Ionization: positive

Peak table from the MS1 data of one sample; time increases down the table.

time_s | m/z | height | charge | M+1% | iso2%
1088 | 248.868 | 1.2e1 | - | - | -
1088 | 153.943 | 1.0e1 | - | - | -
1088 | 263.865 | 2.9e1 | - | - | -
1088 | 117.933 | 2.2e1 | - | - | -
1088 | 244.870 | 1.7e1 | - | - | -
1089 | 155.992 | 1.2e1 | - | - | -
1089 | 270.886 | 1.1e1 | - | - | -
1089 | 427.772 | 9.1e0 | - | - | -
1089 | 276.891 | 2.3e1 | - | - | -
1089 | 500.765 | 1.0e1 | - | - | -
1090 | 115.969 | 4.1e1 | - | - | -
1090 | 363.790 | 3.1e1 | - | - | -
1090 | 276.896 | 2.5e1 | - | - | -
1090 | 129.956 | 1.7e1 | - | - | -
1090 | 140.956 | 1.3e1 | - | - | -
1090 | 145.934 | 3.7e1 | - | - | -
1090 | 126.970 | 1.7e1 | - | - | -
1091 | 338.841 | 4.5e1 | - | - | -
1091 | 256.890 | 1.8e1 | - | - | -
1091 | 262.865 | 1.6e1 | - | - | -
1093 | 293.848 | 4.2e1 | - | - | -
1093 | 408.788 | 3.6e1 | - | - | -
1093 | 171.995 | 2.0e1 | - | - | -
1093 | 153.943 | 1.7e1 | - | - | -
1093 | 184.984 | 1.6e1 | - | - | -
1093 | 152.999 | 9.1e0 | - | - | -
1093 | 263.869 | 3.5e1 | - | - | -
1094 | 100.508 | 1.7e1 | - | - | -
1094 | 108.959 | 9.1e0 | - | - | -
1094 | 288.891 | 1.0e1 | - | - | -
1095 | 195.918 | 1.3e1 | - | - | -
1095 | 183.986 | 1.2e1 | - | - | -
1095 | 140.957 | 1.9e1 | - | - | -
1096 | 144.939 | 1.2e1 | - | - | -
1096 | 115.969 | 2.9e1 | - | - | -
1097 | 146.940 | 1.2e1 | - | - | -
1097 | 153.939 | 1.2e1 | - | - | -
1097 | 244.875 | 9.1e0 | - | - | -
1098 | 310.848 | 3.0e1 | - | - | -
1098 | 143.960 | 4.7e1 | - | - | -
1098 | 131.930 | 9.1e0 | - | - | -
1099 | 144.934 | 1.4e1 | - | - | -
1099 | 145.932 | 3.4e1 | - | - | -
1099 | 131.975 | 1.2e1 | - | - | -
1100 | 115.965 | 2.6e1 | - | - | -
1100 | 236.940 | 1.2e1 | - | - | -
1100 | 149.955 | 1.1e1 | - | - | -
1100 | 303.878 | 1.2e1 | - | - | -
1100 | 171.995 | 9.3e0 | - | - | -
1101 | 108.962 | 9.1e0 | - | - | -
1102 | 235.868 | 1.4e1 | - | - | -
1102 | 125.964 | 9.6e0 | - | - | -
1103 | 146.937 | 1.4e1 | - | - | -
1103 | 165.450 | 8.7e0 | - | - | -
1104 | 111.973 | 3.1e1 | - | - | -
1105 | 111.020 | 1.0e1 | - | - | -
1106 | 414.743 | 2.6e1 | - | - | -
1106 | 158.005 | 8.6e0 | - | - | -
1106 | 159.964 | 3.1e1 | - | - | -
1106 | 363.792 | 1.4e1 | - | - | -
1107 | 140.959 | 1.5e1 | - | - | -
1107 | 137.966 | 1.0e1 | - | - | -
1107 | 186.957 | 4.3e1 | - | - | -
1107 | 263.864 | 2.8e1 | - | - | -
1108 | 275.884 | 1.5e1 | - | - | -
1109 | 263.869 | 2.7e1 | - | - | -
1109 | 310.841 | 1.7e1 | - | - | -
1109 | 182.984 | 3.0e1 | - | - | -
1109 | 111.025 | 1.3e1 | - | - | -
1110 | 246.862 | 4.1e1 | - | - | -
1111 | 414.747 | 1.8e1 | - | - | -
1111 | 117.937 | 3.5e1 | - | - | -
1111 | 287.891 | 1.2e1 | - | - | -
1112 | 338.845 | 2.6e1 | - | - | -
1112 | 334.858 | 9.1e0 | - | - | -
1113 | 117.933 | 3.0e1 | - | - | -
1114 | 114.967 | 2.4e1 | - | - | -
1114 | 140.961 | 9.1e0 | - | - | -
1114 | 111.967 | 1.5e1 | - | - | -
1114 | 163.943 | 1.2e1 | - | - | -
1115 | 111.025 | 1.4e1 | - | - | -
1115 | 186.956 | 3.4e1 | - | - | -
1116 | 338.839 | 1.9e1 | - | - | -
1116 | 235.868 | 1.1e1 | - | - | -
1116 | 159.969 | 2.5e1 | - | - | -
1116 | 310.848 | 1.2e1 | - | - | -
1117 | 142.962 | 4.1e1 | - | - | -
1117 | 143.958 | 4.0e1 | - | - | -
1119 | 100.931 | 2.5e1 | - | - | -
1119 | 140.996 | 8.1e0 | - | - | -
1119 | 107.954 | 2.5e1 | - | - | -
1119 | 293.854 | 9.1e0 | - | - | -
1120 | 100.934 | 2.2e1 | - | - | -
1121 | 276.895 | 1.0e1 | - | - | -
1122 | 263.866 | 2.4e1 | - | - | -
1122 | 154.965 | 1.1e1 | - | - | -
1123 | 143.962 | 4.3e1 | - | - | -
1123 | 235.873 | 1.7e1 | - | - | -
1123 | 241.884 | 1.2e1 | - | - | -
1123 | 111.971 | 1.2e1 | - | - | -
1124 | 112.953 | 1.0e1 | - | - | -
1124 | 139.022 | 9.1e0 | - | - | -
1125 | 143.960 | 3.6e1 | - | - | -
1125 | 137.970 | 1.4e1 | - | - | -
1126 | 139.964 | 2.9e1 | - | - | -
1126 | 159.971 | 1.6e1 | - | - | -
1126 | 275.884 | 1.1e1 | - | - | -
1128 | 140.993 | 9.6e0 | - | - | -
1129 | 107.951 | 2.3e1 | - | - | -
1129 | 142.965 | 3.0e1 | - | - | -
1130 | 258.888 | 2.8e1 | - | - | -
1130 | 184.982 | 1.5e1 | - | - | -
1131 | 111.027 | 9.1e0 | - | - | -
1132 | 116.951 | 1.1e1 | - | - | -
1133 | 145.931 | 4.7e1 | - | - | -
1134 | 235.873 | 1.1e1 | - | - | -
1135 | 111.970 | 1.0e1 | - | - | -
1136 | 142.965 | 2.0e1 | - | - | -
1136 | 114.966 | 1.7e1 | - | - | -
1136 | 193.917 | 1.4e1 | - | - | -
1138 | 146.940 | 2.7e1 | - | - | -
1138 | 142.960 | 1.9e1 | - | - | -
1139 | 112.957 | 1.2e1 | - | - | -
1139 | 263.865 | 1.8e1 | - | - | -
1139 | 338.840 | 1.2e1 | - | - | -
1140 | 139.968 | 2.0e1 | - | - | -
1140 | 163.941 | 1.7e1 | - | - | -
1140 | 235.869 | 1.4e1 | - | - | -
1141 | 186.957 | 2.7e1 | - | - | -
1141 | 117.936 | 4.6e1 | - | - | -
1143 | 453.785 | 1.0e1 | - | - | -
1144 | 159.970 | 1.8e1 | - | - | -
1145 | 146.937 | 2.7e1 | - | - | -
1146 | 186.958 | 2.2e1 | - | - | -
1148 | 408.789 | 9.1e0 | - | - | -
1148 | 414.737 | 9.1e0 | - | - | -
1149 | 195.916 | 1.3e1 | - | - | -
1151 | 163.941 | 2.1e1 | - | - | -
1151 | 186.957 | 2.0e1 | - | - | -
1152 | 235.874 | 1.1e1 | - | - | -
1153 | 145.957 | 1.3e1 | - | - | -
1154 | 186.955 | 2.3e1 | - | - | -
1154 | 263.868 | 1.6e1 | - | - | -
1155 | 142.965 | 2.1e1 | - | - | -
1156 | 146.940 | 2.3e1 | - | - | -
1156 | 135.946 | 4.6e1 | - | - | -
1159 | 235.875 | 1.0e1 | - | - | -
1159 | 143.958 | 2.8e1 | - | - | -
1160 | 107.952 | 2.6e1 | - | - | -
1160 | 114.970 | 1.3e1 | - | - | -
1160 | 193.914 | 9.1e0 | - | - | -
1161 | 143.961 | 2.6e1 | - | - | -
1161 | 182.965 | 1.3e1 | - | - | -
1161 | 146.941 | 2.1e1 | - | - | -
1161 | 100.932 | 1.3e1 | - | - | -
1162 | 163.939 | 1.3e1 | - | - | -
1163 | 139.969 | 1.5e1 | - | - | -
1165 | 195.918 | 1.1e1 | - | - | -
1165 | 139.961 | 1.5e1 | - | - | -
